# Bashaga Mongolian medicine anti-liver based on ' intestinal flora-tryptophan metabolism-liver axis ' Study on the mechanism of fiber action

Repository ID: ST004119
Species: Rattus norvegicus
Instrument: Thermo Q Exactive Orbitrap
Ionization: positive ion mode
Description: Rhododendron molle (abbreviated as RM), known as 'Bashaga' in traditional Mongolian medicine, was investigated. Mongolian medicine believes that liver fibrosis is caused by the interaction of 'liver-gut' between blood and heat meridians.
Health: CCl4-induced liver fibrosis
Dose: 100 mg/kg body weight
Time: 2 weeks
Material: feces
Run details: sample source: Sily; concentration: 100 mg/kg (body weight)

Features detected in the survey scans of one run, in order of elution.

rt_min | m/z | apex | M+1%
11.04 | 711.409 | 7.0e5 | -
11.04 | 104.628 | 6.6e5 | -
11.04 | 100.175 | 6.6e5 | -
11.04 | 105.067 | 6.1e5 | -
11.04 | 614.447 | 5.8e5 | -
11.04 | 489.812 | 5.7e5 | -
11.04 | 104.514 | 4.8e5 | -
11.04 | 180.990 | 4.4e5 | -
11.04 | 371.240 | 2.6e5 | -
11.08 | 448.819 | 2.1e6 | 45
11.08 | 415.320 | 6.2e5 | -
11.11 | 451.296 | 1.6e6 | 41
11.11 | 200.228 | 1.5e6 | -
11.11 | 440.274 | 6.7e5 | 78
11.11 | 429.283 | 5.2e5 | -
11.11 | 201.236 | 4.7e5 | -
11.15 | 621.470 | 2.0e6 | -
11.15 | 501.298 | 1.8e6 | -
11.15 | 521.384 | 1.2e6 | -
11.15 | 791.551 | 8.7e5 | -
11.15 | 112.520 | 6.2e5 | -
11.15 | 469.343 | 6.1e5 | -
11.15 | 445.368 | 6.0e5 | -
11.15 | 879.603 | 4.0e5 | -
11.18 | 499.373 | 1.7e6 | 25
11.18 | 483.328 | 1.2e6 | -
11.18 | 829.508 | 1.1e6 | 38
11.18 | 747.524 | 8.1e5 | 54
11.18 | 835.576 | 7.1e5 | -
11.18 | 703.498 | 6.1e5 | -
11.18 | 319.263 | 5.7e5 | -
11.18 | 492.287 | 4.3e5 | -
11.22 | 477.359 | 2.1e6 | -
11.22 | 369.297 | 1.7e6 | -
11.25 | 457.823 | 1.0e6 | -
11.25 | 149.132 | 9.5e5 | -
11.25 | 484.352 | 9.1e5 | -
11.25 | 135.117 | 8.1e5 | -
11.25 | 461.362 | 7.0e5 | -
11.25 | 177.164 | 6.7e5 | -
11.29 | 455.346 | 1.5e6 | 42
11.29 | 570.545 | 1.4e6 | 36
11.29 | 399.325 | 1.2e6 | -
11.29 | 469.365 | 1.1e6 | -
11.29 | 414.304 | 9.4e5 | -
11.29 | 892.655 | 8.9e5 | -
11.29 | 163.148 | 8.8e5 | -
11.29 | 442.167 | 1.8e5 | -
11.32 | 848.629 | 2.3e6 | 45
11.32 | 527.355 | 2.1e6 | -
11.32 | 421.309 | 8.9e5 | -
11.32 | 575.466 | 7.4e5 | 35
11.32 | 443.388 | 7.2e5 | -
11.32 | 435.810 | 5.5e5 | -
11.32 | 659.473 | 5.0e5 | -
11.32 | 527.395 | 4.8e5 | -
11.32 | 439.342 | 4.7e5 | -
11.32 | 816.542 | 4.6e5 | -
11.36 | 425.377 | 7.8e5 | -
11.36 | 439.320 | 6.6e5 | -
11.36 | 282.279 | 6.6e5 | -
11.36 | 357.279 | 6.5e5 | -
11.36 | 592.527 | 5.2e5 | -
11.36 | 307.263 | 5.2e5 | -
11.36 | 417.244 | 4.1e5 | -
11.39 | 505.350 | 2.4e6 | 38
11.39 | 461.324 | 2.2e6 | 26
11.39 | 417.297 | 1.8e6 | 29
11.39 | 456.368 | 1.7e6 | 32
11.39 | 165.091 | 5.9e5 | -
11.39 | 526.394 | 2.8e5 | -
11.43 | 200.228 | 1.5e6 | -
11.43 | 401.341 | 1.0e6 | -
11.43 | 227.128 | 3.9e5 | -
11.43 | 663.422 | 2.9e5 | -
11.43 | 133.530 | 2.4e5 | -
11.43 | 556.311 | 2.4e5 | -
11.46 | 253.252 | 2.1e6 | -
11.46 | 263.237 | 1.6e6 | -
11.46 | 330.300 | 8.6e5 | -
11.46 | 245.226 | 5.8e5 | -
11.46 | 384.334 | 3.1e5 | -
11.46 | 468.353 | 2.7e5 | -
11.46 | 429.319 | 2.2e5 | -
11.50 | 291.268 | 1.9e6 | -
11.50 | 200.247 | 1.5e6 | -
11.50 | 309.242 | 1.4e6 | -
11.50 | 382.331 | 9.6e5 | -
11.50 | 277.216 | 8.8e5 | -
11.50 | 367.336 | 8.0e5 | 30
11.50 | 130.164 | 6.5e5 | -
11.50 | 112.520 | 5.3e5 | -
11.50 | 123.117 | 3.7e5 | -
11.53 | 441.372 | 2.2e6 | 23
11.53 | 423.362 | 1.8e6 | 37
11.53 | 370.331 | 1.5e6 | -
11.53 | 476.410 | 1.1e6 | -
11.53 | 633.453 | 7.8e5 | -
11.53 | 470.275 | 4.6e5 | -
11.53 | 228.232 | 1.9e5 | -
11.57 | 412.342 | 1.2e6 | -
11.57 | 589.428 | 6.2e5 | -
11.57 | 529.371 | 5.0e5 | -
11.57 | 475.341 | 3.3e5 | -
11.60 | 483.308 | 2.3e6 | -
11.60 | 445.331 | 1.9e6 | -
11.60 | 429.336 | 1.2e6 | -
11.60 | 399.398 | 1.0e6 | 30
11.60 | 545.402 | 8.9e5 | -
11.60 | 661.406 | 7.4e5 | -
11.60 | 463.342 | 4.2e5 | -
11.60 | 427.320 | 4.2e5 | -
11.60 | 464.388 | 2.1e5 | -
11.64 | 496.420 | 1.9e6 | -
11.64 | 371.101 | 1.3e6 | -
11.64 | 452.394 | 1.1e6 | -
11.64 | 457.350 | 9.1e5 | -
11.64 | 501.377 | 7.9e5 | -
11.64 | 485.324 | 6.7e5 | -
11.64 | 629.438 | 2.3e5 | -
11.67 | 177.164 | 1.9e6 | -
11.67 | 203.179 | 1.9e6 | -
11.67 | 613.443 | 1.9e6 | 53
11.67 | 193.159 | 1.8e6 | -
11.67 | 315.268 | 1.6e6 | -
11.67 | 431.352 | 1.6e6 | 35
11.67 | 175.148 | 1.5e6 | -
11.67 | 229.195 | 1.3e6 | -
11.67 | 191.179 | 1.1e6 | -
11.67 | 233.190 | 1.1e6 | -
11.67 | 643.455 | 1.1e6 | 39
11.67 | 257.226 | 1.0e6 | -
11.67 | 215.179 | 9.3e5 | -
11.67 | 133.101 | 8.7e5 | -
11.67 | 205.195 | 7.9e5 | -
11.67 | 219.174 | 7.5e5 | -
11.67 | 231.211 | 7.3e5 | -
11.67 | 245.226 | 7.1e5 | -
11.67 | 413.324 | 7.0e5 | -
11.67 | 163.148 | 6.9e5 | -
11.67 | 201.164 | 6.9e5 | -
11.67 | 109.102 | 6.1e5 | -
11.67 | 369.297 | 5.7e5 | -
11.67 | 161.133 | 5.2e5 | -
11.67 | 408.369 | 5.0e5 | -
11.67 | 462.463 | 4.9e5 | -
11.67 | 497.323 | 4.7e5 | -
11.67 | 641.438 | 4.5e5 | -
11.67 | 261.221 | 4.4e5 | -
11.67 | 121.101 | 4.1e5 | -
11.67 | 547.397 | 4.1e5 | -
11.67 | 631.454 | 4.0e5 | -
11.67 | 243.211 | 4.0e5 | -
11.67 | 271.242 | 4.0e5 | -
11.67 | 385.347 | 3.8e5 | -
11.67 | 159.117 | 3.6e5 | -
11.67 | 394.317 | 3.5e5 | -
11.67 | 498.327 | 2.7e5 | -
11.67 | 513.355 | 2.7e5 | -
11.67 | 380.300 | 2.5e5 | -
11.67 | 587.429 | 2.5e5 | -
11.67 | 345.204 | 2.5e5 | -
11.71 | 430.331 | 1.6e6 | -
11.71 | 371.240 | 6.7e5 | -
11.71 | 395.331 | 6.1e5 | -
11.71 | 445.277 | 3.6e5 | -
11.71 | 571.398 | 3.4e5 | -
11.71 | 497.360 | 3.3e5 | -
11.71 | 659.448 | 2.9e5 | -
11.71 | 425.305 | 2.2e5 | -
11.71 | 498.363 | 1.9e5 | -
11.75 | 575.467 | 5.8e5 | 46
11.78 | 362.305 | 1.9e6 | 34
11.78 | 647.485 | 1.7e6 | 47
11.78 | 110.522 | 6.1e5 | -
11.78 | 625.502 | 4.5e5 | -
11.78 | 642.530 | 4.3e5 | -
11.78 | 295.227 | 2.5e5 | -
11.82 | 421.367 | 2.5e6 | -
11.82 | 354.336 | 9.5e5 | -
11.82 | 381.351 | 4.6e5 | -
11.82 | 297.242 | 4.2e5 | -
11.82 | 533.420 | 3.3e5 | -
11.85 | 396.347 | 2.3e6 | -
11.85 | 384.347 | 1.2e6 | -
11.85 | 556.529 | 7.7e5 | 38
11.85 | 638.534 | 6.4e5 | -
11.85 | 411.326 | 3.6e5 | -
11.85 | 658.400 | 3.0e5 | -
11.85 | 605.476 | 2.8e5 | -
11.85 | 296.149 | 2.3e5 | -
11.85 | 584.421 | 2.3e5 | -
11.85 | 360.857 | 2.2e5 | -
11.85 | 674.467 | 2.0e5 | -
11.89 | 643.490 | 1.7e6 | -
11.89 | 639.516 | 1.3e6 | 57
11.89 | 425.378 | 1.1e6 | 38
11.89 | 419.352 | 1.0e6 | -
11.89 | 511.303 | 8.4e5 | -
11.89 | 130.154 | 7.9e5 | -
11.89 | 422.360 | 6.9e5 | -
11.89 | 578.511 | 5.6e5 | -
11.89 | 443.388 | 3.9e5 | -
11.89 | 467.349 | 3.7e5 | -
11.89 | 661.464 | 3.0e5 | -
11.89 | 626.483 | 2.6e5 | -
11.89 | 662.467 | 2.5e5 | -
11.89 | 621.470 | 2.2e5 | -
11.89 | 673.501 | 2.1e5 | -
11.92 | 245.190 | 1.9e6 | -
11.92 | 395.313 | 1.0e6 | -
11.92 | 219.174 | 9.5e5 | -
11.92 | 380.209 | 8.5e5 | -
11.92 | 313.252 | 7.5e5 | -
11.92 | 589.313 | 6.3e5 | -
11.92 | 452.362 | 6.1e5 | -
11.92 | 584.358 | 5.6e5 | -
11.92 | 576.497 | 3.5e5 | -
11.92 | 507.231 | 3.4e5 | -
11.92 | 559.517 | 2.8e5 | -
11.92 | 437.303 | 2.8e5 | -
11.92 | 527.371 | 2.6e5 | -
11.96 | 439.357 | 2.4e6 | 30
11.96 | 469.329 | 1.5e6 | -
11.96 | 429.337 | 1.5e6 | -
11.96 | 587.409 | 1.1e6 | 44
11.96 | 397.348 | 7.3e5 | 33
11.96 | 455.313 | 4.3e5 | -
11.96 | 415.321 | 3.2e5 | -
11.96 | 433.330 | 2.7e5 | -
11.96 | 558.384 | 2.5e5 | -
11.96 | 657.432 | 2.4e5 | -
11.99 | 573.412 | 8.5e5 | 37
11.99 | 485.249 | 2.8e5 | -
11.99 | 601.443 | 2.7e5 | -
11.99 | 187.127 | 2.1e5 | -
11.99 | 182.022 | 1.9e5 | -
12.03 | 483.344 | 2.6e6 | 30
12.03 | 627.459 | 1.7e6 | 41
12.03 | 443.352 | 1.6e6 | 36
12.03 | 675.480 | 8.4e5 | -
12.03 | 679.547 | 7.0e5 | -
12.03 | 457.331 | 6.3e5 | -
12.03 | 625.444 | 5.4e5 | 34
12.03 | 382.204 | 4.7e5 | -
12.03 | 689.494 | 4.6e5 | -
12.03 | 439.319 | 4.6e5 | -
12.03 | 399.271 | 4.2e5 | -
12.03 | 627.494 | 3.5e5 | -
12.03 | 603.497 | 3.1e5 | -
12.03 | 421.194 | 3.0e5 | -
12.03 | 573.450 | 2.9e5 | -
12.03 | 623.427 | 2.6e5 | -
12.03 | 462.210 | 2.5e5 | -
12.03 | 703.509 | 2.5e5 | -
12.03 | 599.411 | 2.4e5 | -
12.03 | 200.259 | 2.0e5 | -
12.06 | 293.247 | 2.1e6 | 23
12.06 | 451.318 | 3.9e5 | -
12.10 | 455.350 | 1.2e6 | -
12.10 | 245.231 | 2.1e5 | -
12.10 | 543.291 | 2.1e5 | -
12.10 | 670.363 | 2.0e5 | -
12.14 | 431.352 | 2.1e6 | -
12.14 | 284.295 | 1.8e6 | -
12.14 | 453.334 | 1.7e6 | -
12.14 | 441.373 | 1.7e6 | 38
12.14 | 468.353 | 3.2e5 | -
12.14 | 291.232 | 2.7e5 | -
12.14 | 680.551 | 2.3e5 | -
12.14 | 622.506 | 2.2e5 | -
12.14 | 811.589 | 2.2e5 | -
12.14 | 385.292 | 2.2e5 | -
12.14 | 620.488 | 1.9e5 | -
12.17 | 165.091 | 1.5e6 | -
12.17 | 279.232 | 1.3e6 | 22
12.17 | 499.340 | 1.1e6 | -
12.17 | 500.342 | 7.2e5 | -
12.17 | 281.247 | 6.0e5 | -
12.17 | 441.337 | 5.9e5 | -
12.17 | 723.538 | 5.6e5 | -
12.17 | 587.466 | 4.8e5 | -
12.17 | 934.473 | 4.5e5 | 22
12.17 | 112.519 | 3.7e5 | -
12.17 | 593.477 | 3.6e5 | -
12.17 | 577.481 | 3.6e5 | -
12.17 | 424.327 | 3.4e5 | -
12.17 | 978.499 | 3.3e5 | -
12.17 | 409.383 | 3.3e5 | -
12.17 | 382.243 | 2.4e5 | -
12.17 | 270.330 | 2.1e5 | -
12.17 | 639.539 | 1.9e5 | -
12.17 | 717.395 | 1.8e5 | -
12.21 | 383.330 | 8.6e5 | 30
12.21 | 476.410 | 6.4e5 | -
12.21 | 381.351 | 6.3e5 | -
12.21 | 350.341 | 5.0e5 | -
12.21 | 890.448 | 4.3e5 | -
12.21 | 846.421 | 3.8e5 | -
12.21 | 812.828 | 2.8e5 | -
12.21 | 603.459 | 2.7e5 | -
12.21 | 382.186 | 2.7e5 | -
12.21 | 425.341 | 2.5e5 | -
12.21 | 502.358 | 2.4e5 | -
12.21 | 619.454 | 2.4e5 | -
12.21 | 813.076 | 2.3e5 | -
12.21 | 513.419 | 2.0e5 | -
12.21 | 409.310 | 1.9e5 | -
12.21 | 452.321 | 1.9e5 | -
12.24 | 444.355 | 5.0e5 | -
12.24 | 395.331 | 4.1e5 | -
12.24 | 380.300 | 2.4e5 | -
12.24 | 856.358 | 2.1e5 | -
12.24 | 103.956 | 2.0e5 | -
12.28 | 346.310 | 2.0e6 | -
12.28 | 200.228 | 1.8e6 | -
12.28 | 399.325 | 7.5e5 | -
12.28 | 112.520 | 5.9e5 | -
12.28 | 855.370 | 3.0e5 | -
12.28 | 512.379 | 2.8e5 | -
12.28 | 802.395 | 2.8e5 | -
12.31 | 393.351 | 8.5e5 | -
12.31 | 369.351 | 7.0e5 | 31
12.31 | 417.299 | 6.9e5 | -
12.31 | 217.195 | 5.2e5 | -
12.31 | 545.323 | 4.6e5 | -
12.31 | 443.295 | 3.2e5 | -
12.35 | 379.284 | 4.8e5 | -
12.35 | 471.344 | 4.1e5 | -
12.39 | 401.341 | 1.5e6 | -
12.39 | 256.263 | 1.0e6 | -
12.39 | 679.510 | 3.1e5 | -
12.39 | 665.532 | 2.8e5 | -
12.39 | 719.296 | 2.0e5 | -
12.39 | 599.409 | 1.9e5 | -
12.39 | 871.369 | 1.9e5 | -
12.39 | 245.226 | 1.8e5 | -
12.42 | 427.357 | 2.5e6 | 30
12.42 | 426.381 | 7.6e5 | -
12.42 | 191.179 | 3.0e5 | -
12.46 | 415.357 | 1.9e6 | -
12.46 | 556.529 | 1.6e6 | 38
12.46 | 432.359 | 1.3e6 | 37
12.46 | 454.341 | 1.3e6 | -
12.46 | 189.164 | 6.2e5 | -
12.46 | 177.164 | 4.6e5 | -
12.46 | 488.446 | 4.4e5 | -
12.46 | 203.179 | 4.3e5 | -
12.46 | 325.289 | 3.9e5 | -
12.46 | 257.226 | 3.4e5 | -
12.46 | 231.211 | 2.7e5 | -
12.46 | 811.839 | 2.7e5 | -
12.46 | 716.441 | 2.4e5 | -
12.46 | 175.148 | 2.2e5 | -
12.46 | 570.420 | 1.9e5 | -
12.49 | 399.325 | 1.4e6 | -
12.49 | 425.341 | 1.4e6 | -
12.49 | 130.154 | 9.8e5 | -
12.49 | 578.511 | 9.3e5 | 50
12.49 | 319.263 | 7.2e5 | -
12.49 | 647.485 | 6.0e5 | 51
12.49 | 713.531 | 3.9e5 | -
12.49 | 383.367 | 3.7e5 | -
12.49 | 709.521 | 3.1e5 | -
12.49 | 328.266 | 2.9e5 | -
12.49 | 435.323 | 2.5e5 | -
12.49 | 200.163 | 2.0e5 | -
12.53 | 312.326 | 2.1e6 | -
12.53 | 423.323 | 1.2e6 | 43
12.53 | 411.325 | 1.1e6 | -
12.53 | 402.344 | 3.5e5 | -
12.53 | 603.364 | 3.1e5 | -
12.53 | 371.367 | 1.9e5 | -
12.57 | 182.022 | 2.6e5 | -
12.57 | 603.497 | 2.3e5 | -
12.57 | 137.025 | 2.2e5 | -
12.57 | 100.957 | 1.9e5 | -
12.57 | 130.169 | 1.8e5 | -
12.60 | 640.456 | 3.6e5 | -
12.64 | 298.310 | 1.8e6 | -
12.64 | 360.326 | 8.6e5 | -
12.64 | 226.012 | 6.4e5 | -
12.64 | 606.424 | 2.5e5 | -
12.64 | 871.118 | 2.3e5 | -
12.64 | 185.989 | 2.3e5 | -
12.67 | 425.305 | 2.2e6 | 30
12.67 | 343.221 | 8.9e5 | -
12.67 | 112.520 | 7.7e5 | -
12.67 | 485.249 | 3.1e5 | -
12.67 | 826.100 | 2.9e5 | -
12.67 | 142.991 | 2.7e5 | -
12.67 | 813.078 | 2.1e5 | -
12.67 | 296.149 | 1.9e5 | -
12.67 | 670.363 | 1.9e5 | -
12.71 | 628.194 | 1.1e6 | 49
12.71 | 481.365 | 6.4e5 | -
12.71 | 856.610 | 2.5e5 | -
12.71 | 286.906 | 2.2e5 | -
12.71 | 140.985 | 1.9e5 | -
12.74 | 130.154 | 8.6e5 | -
